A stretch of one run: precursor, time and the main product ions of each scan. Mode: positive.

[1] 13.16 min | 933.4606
               m/e relative abundance
          805.8137                 43
          714.4064                 53
          672.1178                 48
          671.0269                 56
          608.0393                 47
          457.9637                 41
          447.1690                862
          431.2361                322
          415.9725                 58
          391.1068                779
          375.1706               1000
          335.0433                365
          319.1073                160
          308.7383                 41
          259.0123                279
          232.7655                 43
          179.0469                102
          161.0360                440

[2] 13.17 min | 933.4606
               m/e relative abundance
          915.4292                 24
          487.2510                367
          447.1159               1000
          431.1580                147
          391.0340                260
          375.1708                116
          334.9473                 68
          319.1713                 24

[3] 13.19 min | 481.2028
               m/e relative abundance
          463.2543                 40
          449.1730                166
          448.2659                 81
          425.1586               1000
          424.1110                568
          423.0799                 87
          369.1961                 29
          368.0510                 47
          327.2392                 58
          192.9947                 21

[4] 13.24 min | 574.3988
               m/e relative abundance
          565.6948                198
          560.1088                155
          558.0220                146
          557.2111                313
          556.1484               1000
          544.3752                229
          538.4315                253
          518.1439                305
          516.3391                794
          514.0243                351
          512.1108                209
          487.3278                364
          484.1047                161
          481.7278                184
          469.2220                160
          427.2565                383
          419.3335                162
          261.7986                199

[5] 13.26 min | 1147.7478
               m/e relative abundance
         1145.1685               1000
         1140.0642                349
         1135.1506                761
         1129.6268                385
         1127.3035                482
         1086.7372                423
         1085.4587                384
         1074.2482                496
         1062.7844                384
         1061.5498                762
         1035.4825                551
          935.3762                390
          911.0332                458
          883.9784                447
          835.5179                509
          809.3972                605
          769.4561                340
          547.5433                483

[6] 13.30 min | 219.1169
               m/e relative abundance
          148.9470                 38
          141.0317               1000
           91.1218                511

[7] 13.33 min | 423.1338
               m/e relative abundance
          423.1364               1000
          405.1761                 51
          393.2602                 53
          392.1393                 16
          391.0982                527
          367.0724                349
          273.0715                 24
          259.1105                 11
          245.1846                 27
          193.0039                136
          189.0269                 19
          178.9713                222
          162.9657                 67
          160.9931                 82
          149.0282                 14

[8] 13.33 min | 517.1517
               m/e relative abundance
          461.2689                 56
          460.2704                 30
          458.2353               1000
          457.2324                323
          312.2603                 48
          311.2586                 40
          146.9816                161
          105.1103                110
          104.1070                618

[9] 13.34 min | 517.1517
               m/e relative abundance
          460.4363                 68
          458.3503               1000
          457.2574                453
          442.3942                200
          431.3026                 70
          407.0567                 63
          389.0220                113
          245.0430                 44
          196.9502                 43

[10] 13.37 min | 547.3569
               m/e relative abundance
          530.4135                478
          529.3433                429
          524.8116                 22
          517.3984                243
          501.0716                 35
          488.4663                 79
          487.2695               1000
          460.3896                154
          459.3127                 53
          449.4371                 26
          442.2653                314
          441.1490                 45
          340.3425                 35
          336.3850                 35
          209.0278                 37
          207.9406                248

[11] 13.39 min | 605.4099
               m/e relative abundance
          591.3041                227
          587.4022                457
          584.2017                238
          562.2626                231
          553.9866                351
          549.3075                932
          548.6135                274
          547.4144                324
          546.5289               1000
          545.2888                148
          533.3121                461
          531.3788                297
          529.7306                229
          526.2740                223
          265.2363                246
          247.2596                367
          151.1510                179
          148.9180                209

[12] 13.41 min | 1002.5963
               m/e relative abundance
         1000.9973                531
          994.1260                262
          991.4803                293
          984.3832                306
          975.4098                167
          971.3483                139
          965.2446                441
          956.8151                188
          916.4457                611
          788.0988                134
          770.1921                138
          692.2958                374
          663.1444                295
          573.2349                258
          517.3084                379
          516.3397                419
          515.3793               1000
          509.4265                226

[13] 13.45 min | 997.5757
               m/e relative abundance
          959.5085                191
          941.4921                103
          903.4421                138
          885.4289                 50
          865.4204                 36
          829.3586                 36
          553.4662                 23
          511.2838                612
          510.2817               1000
          509.2780                574
          454.2176                 51
          453.2063                 30
          437.1986                 26
          431.2277                 26
          399.1301                 22
          375.1532                 33
          263.0309                 20
          117.1219                 22

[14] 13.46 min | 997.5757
               m/e relative abundance
          959.4548                 36
          942.5992                157
          941.5591                741
          940.5616               1000
          939.9385                 63
          885.5273                136
          884.5806                 53
          511.3884                336
          510.3409                371
          509.3648                204
          501.4339                 28

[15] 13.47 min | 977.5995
               m/e relative abundance
          923.7444                 41
          652.0713                 39
          548.2490                 39
          504.3193                 73
          488.2995                 83
          435.2471                 66
          434.2413                233
          433.2399                395
          432.2368                387
          431.2300                175
          379.1873                 89
          378.1805                434
          377.1774                940
          376.1751               1000
          375.1726                487
          321.1130                 58
          320.1123                131
          319.1102                 77

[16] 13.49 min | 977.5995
               m/e relative abundance
          921.5035                 91
          491.3878                303
          490.2886                851
          489.2955               1000
          488.3824                885
          487.3978                220
          434.2315                418
          433.2877                412
          432.4140                343
          431.3988                141
          379.2381                151
          378.2815                302
          377.2354                759
          376.1971                592
          375.2123                488
          322.1177                 83
          320.1124                139
          319.2302                 64

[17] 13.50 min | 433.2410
               m/e relative abundance
          377.1776                295
          377.0922                 40
          376.1758                 72
          375.1588                 41
          321.1149                243
          321.0267                 29
          320.1115                158
          319.1103                 33
          265.0534                 29
          264.0495                 66
          263.0436                 25
          244.9969                 42
          210.9499                105
          208.9528                 63
           98.9842               1000

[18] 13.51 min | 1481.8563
               m/e relative abundance
         1298.4663                201
         1297.6671                242
         1193.4088                 67
         1161.8979                 88
         1150.6161                 64
         1130.5338                 71
         1032.5778                 61
         1014.5668               1000
         1013.5673                408
          996.5590                731
          995.5532                323
          958.5039                164
          957.5035                145
          940.5001                176
          939.4827                 72
          472.2516                 76
          375.1628                142
          263.0356                 90

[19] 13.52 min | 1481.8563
               m/e relative abundance
         1427.7832                 25
         1426.8450                558
         1425.8767                351
         1013.5839                 24
          997.6901                 80
          996.5883               1000
          995.5792                978
          940.5669                100
          939.5939                133
          883.7280                 28

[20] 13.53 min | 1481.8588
               m/e relative abundance
         1481.8497                118
         1298.5427                102
         1247.2074                 38
         1205.6202                 38
         1013.5650               1000
          995.5545                812
          975.4974                 47
          957.5028                288
          939.4914                155
          883.4248                 47
          842.8609                 34
          487.2876                 61
          429.2115                 50
          380.7412                 36
          375.1563                 94
          373.1418                 40
          340.7925                 36
          319.0890                 52

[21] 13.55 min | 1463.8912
               m/e relative abundance
         1460.2112                 70
         1449.5027                239
         1445.9540                107
         1427.9459                166
         1414.1715                391
         1403.0040                591
         1392.9052                175
         1324.4105                 94
         1181.8036                196
         1060.6677                161
          977.6526                729
          976.6753               1000
          961.2192                187
          916.5883                388
          877.3949                247
          775.3055                184
          758.4176                 69
          422.6569                 53

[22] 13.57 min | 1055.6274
               m/e relative abundance
         1041.5388                 51
         1037.4871                107
         1025.4626                 32
          999.6818                 47
          996.6168                336
          995.6505               1000
          988.1543                 22
          953.0482                 48
          835.5077                 40
          757.5272                 86
          606.2174                 23
          569.2054                 21
          547.3127                381
          531.4545                 75
          523.2272                 29

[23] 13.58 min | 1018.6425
               m/e relative abundance
          671.5433                 45
          540.0654                 50
          532.2637                998
          531.2595               1000
          356.0440                 35
          324.0241                 44
          307.8327                 40
          307.3741                 39
          296.3152                 41
          161.1160                 36
          137.8972                 34
          131.1023                 40
          104.1070                575

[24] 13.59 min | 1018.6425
               m/e relative abundance
         1003.5913                 47
          550.3583                 50
          532.3276               1000
          531.2255                828

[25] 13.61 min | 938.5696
               m/e relative abundance
          925.2515                 22
          923.2975                 29
          921.8278                 22
          913.1245                 71
          905.4709                 26
          901.6425                 43
          895.7095                 62
          883.5043               1000
          865.2908                 84
          843.2844                 27
          828.0803                 61
          827.4623                259
          655.4985                 28
          452.2083                 96

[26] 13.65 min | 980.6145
               m/e relative abundance
          797.6832                 63
          774.0775                 58
          643.1924                 57
          502.1808                849
          501.1773               1000
          494.3095                164
          493.3035                272
          458.6786                 50
          375.1651                 92
          348.7091                 74
          332.3146                 58
          248.1678                 68
          245.0342                 79
          233.0548                 96
          217.9511                 66
          103.9283                 53
          102.1254                 56

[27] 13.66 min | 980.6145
               m/e relative abundance
          964.1218                 28
          962.5134                 36
          947.4740                 30
          942.2748                 33
          938.2094                 35
          928.5846                 25
          925.3972                 38
          924.5270                 74
          920.3939                 32
          882.3879                 40
          862.3729                 42
          531.5724                 42
          503.2009                 52
          502.2539                661
          501.2521               1000
          494.3709                 45
          493.4176                120
          355.3956                 27

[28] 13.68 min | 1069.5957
               m/e relative abundance
         1051.7883                 72
         1040.4619                164
         1038.9281                 82
         1037.7203                118
         1013.5862                 70
         1011.7029                209
          994.4658                 75
          977.4042                 68
          971.6715                102
          966.3906                 93
          940.5580               1000
          922.5233                957
          851.2065                199
          830.4724                 60
          652.2435                 71
          633.2899                 62
          591.3026                 63
          250.0293                 60

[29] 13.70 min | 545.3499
               m/e relative abundance
          528.3560                157
          527.3270                893
          526.3881                480
          498.9675                 41
          487.4147                 47
          485.2571                 61
          447.3458                 40
          441.2870                 24
          391.3618                 68
          389.2803                 34
          258.0321                 76
          208.0928                 49
          185.1576                179
          184.0431               1000

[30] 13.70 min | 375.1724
               m/e relative abundance
          375.1715                549
          319.1090               1000
          263.0464                460

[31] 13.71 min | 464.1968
               m/e relative abundance
          447.1873               1000
          445.1720                 65
          433.0741                254
          422.2397                 60
          408.0948                385
          406.2061                 92
          400.4376                157
          391.1887                116
          387.2210                405
          360.3929                 95
          354.1317                 41
          331.1646                 58
          324.1995                 79
          258.0674                 91
          257.0068                294
          255.0236                 39
          231.0214                 45
          146.9656                 51

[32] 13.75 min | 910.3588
               m/e relative abundance
          897.3098                556
          893.8960               1000
          892.6986                979
          891.5902                459
          889.9033                506
          867.4631                396
          866.4263                646
          850.6936                565
          848.8593                894
          836.0466                416
          823.6459                605
          770.1757                439
          733.3975                753
          725.6083                793
          683.7544                509
          668.3480                405
          626.3675                409
          508.4731                490

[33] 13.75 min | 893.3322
               m/e relative abundance
          851.3357                 56
          834.4575                 70
          827.0253                 61
          786.7794                 56
          779.8911                 56
          741.7112                 64
          577.2111                 55
          447.1697                768
          391.1060               1000
          335.0429                557
          314.2426                 55
          286.2588                 51
          259.0119                207
          192.0844                 52
          179.0459                109
          161.0362                532
          113.9678                 59

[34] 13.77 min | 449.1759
               m/e relative abundance
          449.1752               1000
          393.1124                546
          392.1097                161
          337.0494                260
          336.0469                122
          335.0427                 42
          313.2731                 58
          261.0174                120
          260.0169                 64
          259.0128                 93
          243.0175                 86
          180.0495                 45
          179.0468                 83
          163.0410                 84
          162.0395                135
          161.0359                281
          155.0102                 58
          117.0101                 53

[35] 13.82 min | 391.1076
               m/e relative abundance
          335.0222               1000
          241.0466                 22
          160.9859                182

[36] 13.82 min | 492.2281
               m/e relative abundance
          447.1690                918
          391.1068               1000
          335.0439                212
          259.0128                 40
          179.0465                 42
          161.0360                134

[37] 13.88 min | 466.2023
               m/e relative abundance
          449.2267               1000
          448.1901                136
          434.1419                228
          433.5062                 51
          410.0824                 99
          406.0993                 38
          388.1204                212
          377.7593                 30
          259.1276                 80
          258.0166                 33
          256.9605                 20

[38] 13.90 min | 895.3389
               m/e relative abundance
          879.9071                 72
          876.9921                 70
          851.2509                 97
          850.2395                 48
          836.9789                 48
          822.7180                 60
          819.4119                 72
          792.6025                 67
          791.3148                 74
          790.2100                 60
          709.6511                 63
          449.2423                554
          448.0990               1000
          447.2765                375
          393.2883                275
          392.1622                304
          391.0762                310
          336.0465                 75

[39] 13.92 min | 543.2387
               m/e relative abundance
          498.4918                 36
          487.2835                 56
          484.2511               1000
          483.2451                104
          447.1589                 56
          391.0983                 65
          360.2602                 68
          338.2758                254
          337.2744                 59
          336.0345                 69
          335.0309                129
          320.0155                 38
          209.0545                 34
          207.0488                 39
          184.0717                 46
          146.9817                681
          104.1074                 48
           97.0767                 58

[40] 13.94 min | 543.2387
               m/e relative abundance
          526.3337                 76
          525.2944                 90
          487.2122                 54
          484.3292               1000
          483.2893                490

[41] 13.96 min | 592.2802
               m/e relative abundance
          575.3768                 87
          574.4013               1000
          573.4047                198
          554.2991                 49
          551.0538                 44
          533.4471                 84
          532.3409                320
          525.4502                 58
          517.4949                 41
          507.4391                 41
          505.4215                103
          404.2924                 68
          323.3662                 79
          310.2711                 46
          309.3239                168
          265.3138                101
          151.1529                 63
          128.0909                 45

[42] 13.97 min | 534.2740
               m/e relative abundance
          525.4874                125
          517.4243                102
          516.3092                593
          489.3285               1000
          488.3415                319
          478.3301                202
          475.2419                228
          474.2874                424
          473.3132                 52
          460.3993                132
          447.2518                322
          442.3065                155
          433.2345                205
          432.2710                 94
          380.3703                141
          340.3508                 76
          196.0297                 72
          195.0034                314

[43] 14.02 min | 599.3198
               m/e relative abundance
          597.2120                106
          581.4077                729
          570.7474                389
          555.6693                260
          553.1371                313
          547.8376                689
          543.2516               1000
          542.1890                159
          502.4850                480
          495.2596                373
          445.2226                179
          397.3040                225
          374.0437                213
          350.9651                176
          333.0018                123
          315.0243                112
          263.0336                124
          243.1614                214

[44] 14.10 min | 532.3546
               m/e relative abundance
          514.2982                 26
          487.2726               1000
          473.2164                218
          431.2348                187

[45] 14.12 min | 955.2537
               m/e relative abundance
          955.2495                 25
          527.1007                287
          509.0905               1000
          493.0596                299
          453.0285                 63
          240.9681                 28

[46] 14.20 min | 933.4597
               m/e relative abundance
          880.1370                 62
          835.4691                 58
          829.7744                 56
          813.8217                 59
          590.2499                 62
          537.9184                 59
          517.3729                 62
          486.0478                 57
          483.0587                 64
          447.1691                948
          431.2336                367
          391.1069                988
          375.1705               1000
          335.0451                429
          319.1100                107
          259.0116                191
          161.0360                369
          145.1691                 63

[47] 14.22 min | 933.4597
               m/e relative abundance
          915.7245                 32
          846.6493                 21
          487.3432                388
          486.3022                 26
          447.1796               1000
          431.3263                139
          391.1064                216
          375.2509                153
          335.0999                 52

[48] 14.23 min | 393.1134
               m/e relative abundance
          393.1125               1000
          391.0953                 26
          361.0854                 15
          337.0492                437
          336.0468                140
          243.0667                 33
          181.0511                 98
          180.0501                 98
          179.0465                159
          177.0200                 12
          175.0155                 15
          163.0405                258
          162.0394                266
          161.0360                574
          149.0356                 21
          147.0202                 27

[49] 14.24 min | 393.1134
               m/e relative abundance
          338.0418                 23
          337.0130               1000
          336.0221                311
          335.3135                 49
          163.0543                 65
          161.9588                 62
          161.0206                111

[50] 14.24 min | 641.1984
               m/e relative abundance
          585.2324                 85
          529.1707                 89
          511.1702                 27
          391.0970                 28
          379.0703                 43
          299.1041                 63
          243.0417                 28
          195.0358               1000
          135.0799                 24
          116.9680                206
          104.1073                 27

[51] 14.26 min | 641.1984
               m/e relative abundance
          629.2607                289
          624.5974                250
          623.5403                136
          609.2665                246
          598.3111                129
          597.3964                695
          585.3603               1000
          580.2753                343
          558.2954                351
          553.1266                263
          541.2557                505
          530.2852                166
          509.4371                259
          485.4490                153
          369.0956                141
          300.1841                141
          275.2022                134
          227.1344                138

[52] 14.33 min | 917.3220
               m/e relative abundance
          680.7764                 20
          602.7564                 20
          552.0872                 21
          532.9974                 21
          471.1572                823
          470.1541               1000
          469.1512                878
          297.0142                 21
          106.8882                 21

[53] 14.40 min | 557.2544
               m/e relative abundance
          540.2486                117
          539.4180               1000
          538.6667                149
          535.9114                 91
          526.5592                 99
          525.6142                 97
          521.1182                 85
          513.2766                162
          504.4755                 98
          501.2163                168
          497.3973                351
          496.2480                125
          494.3080                128
          483.3870                307
          470.3468                127
          455.0711                 79
          371.2191                211
          356.1735                134

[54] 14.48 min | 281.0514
               m/e relative abundance
          266.9526                118
          263.2114                570
          262.3234               1000
          254.0634                146
          250.2481                 69
          222.8056                106
          219.1321                161
          183.1488                 45
          164.1443                 66
          109.0870                 62

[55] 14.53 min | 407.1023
               m/e relative abundance
          397.3029                 47
          390.0473                 36
          379.3277                 33
          376.3678                 58
          365.8597                 35
          365.1977                 84
          361.7212                 50
          352.3353                104
          351.0327               1000
          347.1036                 48
          335.0400                 22
          301.2075                 78
          297.1051                 25
          288.2160                 29
          257.1167                 44
          228.0267                 22

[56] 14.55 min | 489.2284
               m/e relative abundance
          433.2390                295
          432.2364                 80
          398.8583                 55
          392.9954                 51
          377.1775               1000
          376.1757                607
          331.2964                 78
          266.2677                 60
          237.9504                 58
          204.8843                 59
          184.0725                 84
          125.9356                 63

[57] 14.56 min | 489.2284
               m/e relative abundance
          489.2233                841
          480.9467                 71
          472.2315                255
          471.2730                242
          470.5587                102
          447.1511                280
          445.0826                 54
          433.2714               1000
          432.3594                397
          431.1668                148
          430.1874                 49
          429.1170                331
          426.6514                 76
          405.2305                 52
          401.9941                 84
          400.9417                 59
          377.2190                 81
          353.2978                 49

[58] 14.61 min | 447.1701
               m/e relative abundance
          447.1689                321
          391.1067                710
          335.0438                642
          259.0125                 89
          241.0621                 55
          179.0465                330
          175.0150                 40
          161.0359               1000
          149.0360                 25
          147.1168                 25

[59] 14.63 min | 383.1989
               m/e relative abundance
          376.0231                332
          357.0059                581
          355.8575                517
          352.9893                367
          352.1632                969
          351.1168                379
          327.1625                457
          320.8434                504
          317.3465                132
          297.8073               1000
          252.0401                401
          245.2591                230
          230.0586                 86
          183.9846                284
          179.1861                443
          177.1774                168
          174.8615                544
          111.0517                159

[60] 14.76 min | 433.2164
               m/e relative abundance
          377.0906                 24
          244.9967                 35
          210.9499                 70
          208.9527                 57
          193.1009                209
          147.1167                 46
          117.0099                 23
          115.0543                 56
          105.0335                 49
           98.9842               1000

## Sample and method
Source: Homo sapiens
MS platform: LTQ Orbitrap Velos
Method: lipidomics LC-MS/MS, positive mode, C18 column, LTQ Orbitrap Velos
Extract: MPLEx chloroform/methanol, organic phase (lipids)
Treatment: mock infection
Strain: Calu-3
Material: cultured lung cells, lipid extract
Time: 36 h
Project: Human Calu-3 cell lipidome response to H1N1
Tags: omics, lipidomics, H7N9
